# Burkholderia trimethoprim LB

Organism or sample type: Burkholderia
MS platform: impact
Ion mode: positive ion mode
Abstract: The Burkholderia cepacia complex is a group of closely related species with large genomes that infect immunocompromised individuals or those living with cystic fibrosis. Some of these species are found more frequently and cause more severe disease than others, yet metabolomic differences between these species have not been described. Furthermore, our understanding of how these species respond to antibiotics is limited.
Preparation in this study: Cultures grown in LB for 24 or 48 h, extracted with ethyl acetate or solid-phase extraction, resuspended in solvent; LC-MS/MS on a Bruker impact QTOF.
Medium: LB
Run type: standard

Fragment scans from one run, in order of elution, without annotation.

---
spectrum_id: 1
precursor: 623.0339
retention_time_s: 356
mass_to_charge: [351.9587, 393.9712, 413.9743, 475.9954, 477.9889, 540.0045, 623.0312]
rel: [278, 251, 274, 319, 337, 734, 999]

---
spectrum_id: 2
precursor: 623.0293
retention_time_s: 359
mass_to_charge: [393.9716, 415.9752, 455.9874, 475.9928, 477.9922, 540.0070, 558.0178, 623.0305]
rel: [315, 266, 393, 400, 584, 762, 358, 999]

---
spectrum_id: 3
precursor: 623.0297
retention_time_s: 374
mass_to_charge: [331.9542, 393.9706, 455.9890, 475.9916, 477.9891, 540.0051, 623.0340]
rel: [311, 369, 334, 226, 354, 999, 916]

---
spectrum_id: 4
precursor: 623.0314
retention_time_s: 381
mass_to_charge: [331.9543, 351.9601, 393.9695, 413.9782, 455.9870, 475.9920, 477.9880, 540.0051, 558.0197, 623.0292]
rel: [314, 235, 391, 314, 248, 272, 407, 729, 289, 999]

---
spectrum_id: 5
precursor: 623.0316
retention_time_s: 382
mass_to_charge: [289.9415, 331.9547, 393.9698, 455.9856, 475.9943, 477.9887, 540.0053, 623.0336]
rel: [252, 233, 329, 355, 294, 434, 789, 999]

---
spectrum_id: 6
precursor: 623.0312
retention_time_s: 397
mass_to_charge: [393.9695, 413.9753, 477.9880, 540.0053, 558.0170, 623.0303]
rel: [324, 287, 333, 999, 295, 934]

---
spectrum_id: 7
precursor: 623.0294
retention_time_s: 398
mass_to_charge: [393.9709, 413.9773, 455.9861, 475.9926, 477.9891, 540.0078, 623.0320]
rel: [343, 294, 330, 418, 401, 965, 999]

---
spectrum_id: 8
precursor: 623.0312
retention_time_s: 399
mass_to_charge: [331.9544, 393.9742, 477.9908, 540.0059, 558.0151, 623.0316]
rel: [304, 439, 388, 941, 312, 999]

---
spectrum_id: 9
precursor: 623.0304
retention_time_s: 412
mass_to_charge: [331.9537, 393.9713, 413.9791, 455.9886, 475.9951, 477.9901, 540.0048, 623.0322]
rel: [295, 259, 357, 266, 228, 414, 690, 999]

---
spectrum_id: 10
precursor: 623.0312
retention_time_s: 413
mass_to_charge: [393.9716, 413.9763, 415.9737, 455.9898, 475.9952, 477.9891, 540.0063, 558.0164, 623.0331]
rel: [299, 231, 273, 294, 378, 360, 703, 296, 999]

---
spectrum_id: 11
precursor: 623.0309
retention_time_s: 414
mass_to_charge: [393.9693, 477.9919, 540.0076, 558.0175, 623.0303]
rel: [391, 487, 978, 292, 999]

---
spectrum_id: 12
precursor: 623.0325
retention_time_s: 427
mass_to_charge: [331.9560, 351.9602, 393.9704, 455.9856, 477.9894, 540.0057, 623.0333]
rel: [431, 221, 301, 248, 292, 791, 999]

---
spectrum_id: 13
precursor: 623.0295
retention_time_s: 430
mass_to_charge: [393.9706, 455.9897, 475.9956, 477.9925, 540.0084, 623.0307]
rel: [556, 427, 429, 489, 856, 999]

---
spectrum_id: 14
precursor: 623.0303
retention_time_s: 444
mass_to_charge: [393.9699, 455.9861, 475.9946, 477.9917, 540.0069, 558.0195, 623.0287]
rel: [424, 373, 329, 504, 947, 431, 999]

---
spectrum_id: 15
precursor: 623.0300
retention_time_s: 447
mass_to_charge: [331.9540, 351.9590, 393.9706, 413.9785, 477.9882, 540.0082, 558.0158, 623.0325]
rel: [350, 269, 424, 317, 609, 763, 321, 999]

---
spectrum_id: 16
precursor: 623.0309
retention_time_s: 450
mass_to_charge: [393.9716, 455.9890, 475.9933, 477.9893, 540.0076, 623.0328]
rel: [354, 271, 331, 309, 768, 999]

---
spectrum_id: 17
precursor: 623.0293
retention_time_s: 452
mass_to_charge: [331.9550, 393.9698, 475.9941, 477.9914, 540.0054, 558.0167, 623.0338]
rel: [331, 407, 322, 585, 913, 310, 999]

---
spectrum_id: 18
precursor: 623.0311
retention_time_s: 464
mass_to_charge: [393.9714, 455.9858, 475.9950, 477.9909, 540.0082, 623.0326]
rel: [307, 334, 265, 589, 714, 999]

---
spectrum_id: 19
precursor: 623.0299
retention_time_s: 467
mass_to_charge: [351.9594, 477.9884, 540.0087, 558.0161, 623.0309]
rel: [269, 316, 801, 400, 999]

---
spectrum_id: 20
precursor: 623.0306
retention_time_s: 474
mass_to_charge: [393.9730, 475.9946, 477.9901, 540.0073, 623.0327]
rel: [279, 479, 601, 796, 999]

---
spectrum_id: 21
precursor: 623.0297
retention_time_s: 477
mass_to_charge: [475.9949, 477.9891, 540.0062, 623.0336]
rel: [383, 447, 751, 999]

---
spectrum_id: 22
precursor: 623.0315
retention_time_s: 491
mass_to_charge: [413.9742, 477.9917, 540.0068, 623.0306]
rel: [383, 535, 905, 999]

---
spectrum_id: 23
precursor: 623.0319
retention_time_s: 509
mass_to_charge: [413.9779, 475.9934, 477.9893, 540.0060, 558.0152, 623.0325]
rel: [282, 390, 421, 750, 299, 999]

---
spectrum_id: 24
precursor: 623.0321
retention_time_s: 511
mass_to_charge: [393.9695, 413.9778, 477.9897, 540.0066, 558.0183, 623.0304]
rel: [391, 330, 430, 999, 381, 980]

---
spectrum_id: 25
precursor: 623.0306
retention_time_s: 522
mass_to_charge: [331.9550, 393.9694, 455.9880, 477.9900, 540.0065, 623.0298]
rel: [362, 438, 351, 581, 999, 943]

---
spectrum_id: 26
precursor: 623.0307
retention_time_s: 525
mass_to_charge: [322.1058, 323.1078, 393.9703, 475.9932, 540.0089, 623.0310]
rel: [999, 230, 169, 143, 350, 417]

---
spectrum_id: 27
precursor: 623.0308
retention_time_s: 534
mass_to_charge: [351.9611, 393.9722, 475.9911, 477.9905, 540.0082, 623.0307]
rel: [308, 408, 349, 561, 999, 886]

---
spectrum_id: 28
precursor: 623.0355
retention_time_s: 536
mass_to_charge: [331.9537, 413.9763, 455.9883, 477.9884, 540.0074, 623.0298]
rel: [326, 315, 470, 442, 999, 908]

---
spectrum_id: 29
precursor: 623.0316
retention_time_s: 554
mass_to_charge: [475.9911, 477.9876, 540.0083, 623.0333]
rel: [409, 542, 898, 999]

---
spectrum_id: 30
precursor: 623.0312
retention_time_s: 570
mass_to_charge: [393.9709, 455.9849, 477.9891, 540.0071, 623.0314]
rel: [436, 395, 435, 956, 999]

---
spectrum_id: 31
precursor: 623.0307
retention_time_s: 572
mass_to_charge: [477.9877, 540.0058, 623.0340]
rel: [380, 740, 999]

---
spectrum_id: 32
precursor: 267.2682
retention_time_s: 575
mass_to_charge: [184.1124, 185.1154, 212.1075, 213.1097]
rel: [999, 91, 701, 79]

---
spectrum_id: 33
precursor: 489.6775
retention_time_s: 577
mass_to_charge: [240.0688, 268.0967, 269.1007, 305.0810, 314.0859, 319.0964, 320.0992, 328.1018, 329.1050, 333.1124, 334.1143, 342.1177, 343.1207, 370.0972, 388.1056, 489.6774]
rel: [23, 293, 47, 173, 153, 469, 44, 421, 33, 669, 49, 530, 46, 52, 31, 999]

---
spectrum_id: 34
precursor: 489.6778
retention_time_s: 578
mass_to_charge: [268.0982, 269.1001, 305.0807, 314.0869, 319.0972, 320.0990, 328.1027, 333.1129, 334.1143, 342.1183, 343.1205, 370.0959, 388.1088, 489.6774]
rel: [249, 58, 143, 176, 380, 41, 415, 633, 74, 568, 49, 39, 42, 999]

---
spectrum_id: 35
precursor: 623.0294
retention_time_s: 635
mass_to_charge: [455.9880, 475.9965, 540.0072, 623.0305]
rel: [322, 405, 847, 999]

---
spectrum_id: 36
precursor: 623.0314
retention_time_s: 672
mass_to_charge: [393.9698, 477.9867, 540.0060, 623.0320]
rel: [469, 316, 727, 999]

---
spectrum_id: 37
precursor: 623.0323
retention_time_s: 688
mass_to_charge: [393.9701, 455.9843, 540.0060, 623.0325]
rel: [460, 325, 888, 999]

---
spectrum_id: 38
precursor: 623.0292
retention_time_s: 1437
mass_to_charge: [393.9714, 415.9705, 540.0037, 623.0323]
rel: [376, 345, 761, 999]

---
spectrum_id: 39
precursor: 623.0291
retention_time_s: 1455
mass_to_charge: [393.9687, 455.9861, 477.9880, 540.0042, 623.0320]
rel: [565, 406, 488, 945, 999]

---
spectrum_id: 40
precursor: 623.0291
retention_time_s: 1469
mass_to_charge: [415.9714, 477.9881, 540.0095, 623.0335]
rel: [302, 360, 946, 999]

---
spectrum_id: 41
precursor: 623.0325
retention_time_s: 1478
mass_to_charge: [393.9733, 477.9893, 540.0073, 558.0198, 623.0329]
rel: [437, 659, 999, 453, 979]

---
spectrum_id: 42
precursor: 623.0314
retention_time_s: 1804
mass_to_charge: [393.9702, 477.9895, 540.0093, 623.0345]
rel: [348, 345, 883, 999]
